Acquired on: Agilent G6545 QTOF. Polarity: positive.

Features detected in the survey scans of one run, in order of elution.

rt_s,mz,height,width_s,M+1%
167,149.060,3.6e3,5,-
167,741.273,1.4e4,5,42
167,561.213,1.3e4,5,22
167,634.212,1.2e4,4,41
167,331.173,1.2e4,3,19
168,608.385,1.2e4,3,32
168,273.168,6.5e3,7,18
168,613.340,5.5e3,3,37
168,481.169,4.3e3,3,-
168,333.095,9.7e3,3,19
168,363.153,3.6e3,4,-
168,441.137,2.8e3,3,56
169,511.178,6.6e3,4,32
169,622.193,4.3e3,4,-
169,421.147,3.9e3,4,-
169,651.368,3.1e3,4,-
169,647.231,2.9e3,3,-
169,341.170,2.9e3,3,-
169,395.131,1.5e4,4,19
169,616.267,1.1e4,7,32
169,120.024,4.8e3,121,-
169,595.214,4.1e3,5,51
169,580.179,3.3e3,4,36
170,584.269,6.8e3,4,38
170,357.152,5.9e3,11,23
170,425.299,3.1e3,9,-
170,610.190,9.2e3,4,36
170,947.220,8.6e3,3,49
170,251.040,7.8e3,3,24
170,586.192,7.4e3,5,33
170,592.170,4.8e3,4,42
171,286.047,8.3e3,4,-
171,547.078,7.1e3,2,-
171,591.216,6.8e3,8,-
171,501.079,6.7e3,4,33
171,271.553,3.8e3,3,-
171,304.080,3.4e3,5,-
171,446.166,2.8e3,3,-
172,510.233,1.7e4,7,25
172,644.202,7.2e3,3,33
